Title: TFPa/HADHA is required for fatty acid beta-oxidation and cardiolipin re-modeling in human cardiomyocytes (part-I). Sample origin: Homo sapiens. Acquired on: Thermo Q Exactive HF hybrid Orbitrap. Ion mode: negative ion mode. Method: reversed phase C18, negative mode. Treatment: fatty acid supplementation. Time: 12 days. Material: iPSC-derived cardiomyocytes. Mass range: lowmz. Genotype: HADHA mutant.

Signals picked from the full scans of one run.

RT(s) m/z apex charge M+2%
393 822.6030 5.1e5 1 20
393 954.6990 1.7e5 - -
393 304.2434 1.4e5 - -
393 797.6557 6.1e5 1 -
393 750.5455 1.5e5 1 -
394 645.5108 1.1e6 1 13
394 217.9230 1.9e5 - -
394 689.5372 1.4e6 1 -
394 677.5371 9.8e5 1 13
394 239.0594 7.3e5 - -
394 830.6087 4.8e5 1 -
394 313.0786 3.8e5 1 -
394 165.0400 3.3e5 - -
394 223.0279 2.7e5 - -
394 752.5610 1.9e5 - -
395 663.5219 5.6e5 1 10
395 731.5784 5.0e5 1 -
395 135.0348 2.0e5 - -
395 212.0524 1.5e5 - -
395 212.1353 2.4e5 - -
395 927.6798 1.8e5 - -
396 671.5267 1.2e6 1 13
396 293.1760 8.6e5 - -
396 331.2675 4.3e5 - -
396 316.1041 3.8e5 - -
396 939.6808 2.9e5 1 -
396 847.6450 2.9e5 - -
396 953.6953 2.2e5 - -
396 691.5430 1.7e5 - -
396 679.5084 1.4e5 - -
396 416.2842 1.3e5 - -
396 769.6243 1.2e6 1 -
396 848.6445 5.6e5 1 23
396 132.0192 4.9e5 - -
396 821.6334 3.2e5 1 -
396 119.0239 2.5e5 - -
396 913.6645 2.2e5 - -
396 212.9260 2.2e5 - -
396 529.4261 1.7e5 - -
396 819.6406 1.5e5 - -
396 226.0904 1.4e5 - -
397 834.6247 2.3e5 - -
397 127.0001 1.0e6 - -
397 212.0557 2.3e5 - -
397 112.9844 2.0e5 - -
398 116.0242 2.1e5 - -
398 874.6570 9.2e5 1 19
398 715.5532 8.5e5 1 -
398 860.6401 4.3e5 1 -
398 132.3656 3.6e5 - -
398 122.0348 2.2e5 - -
398 726.6261 2.1e5 1 -
398 132.3688 1.7e5 - -
398 405.3037 1.6e5 - -
398 897.7086 1.6e5 1 -
398 835.6285 1.6e5 - -
398 565.4399 1.5e5 - -
399 743.6144 3.7e5 1 -
399 882.6618 1.5e5 - -
399 740.6425 3.1e5 1 -
399 718.5985 2.1e5 - -
399 178.0614 1.8e5 - -
400 212.1318 8.8e5 - -
400 212.1290 7.5e5 - -
400 118.0399 4.9e5 - -
400 215.8969 1.4e5 - -
400 127.0001 1.3e6 1 -
400 716.5979 4.5e5 - -
400 717.6010 3.9e5 - -
400 900.6720 3.2e5 1 -
400 822.6039 2.8e5 1 -
400 690.5813 2.3e5 1 51
401 212.0215 5.1e5 - -
401 109.0395 3.6e5 - -
401 886.6562 1.6e5 1 -
402 212.9276 1.8e5 - -
402 114.9350 1.7e5 - -
402 603.4770 6.4e5 1 28
402 158.9381 1.3e5 - -
403 367.2441 1.1e6 1 36
403 389.2910 1.4e5 - -
403 215.8995 1.5e5 - -
403 208.3503 1.4e5 - -
405 146.9649 7.9e5 - -
405 746.5718 3.3e5 1 -
405 840.5764 2.5e5 - -
405 114.9351 2.1e5 - -
405 311.1689 2.0e5 - -
405 708.5307 1.5e5 - -
405 145.0509 1.5e5 - -
405 642.5305 1.4e5 - -
405 127.0001 1.3e6 - -
405 119.9458 1.7e5 - -
405 629.4926 1.4e6 1 31
405 115.0752 1.6e5 - -
405 339.2000 1.4e5 - -
406 706.5273 8.0e5 1 -
406 139.0060 6.5e5 - -
406 715.5524 4.9e5 1 11
406 120.0555 4.4e5 - -
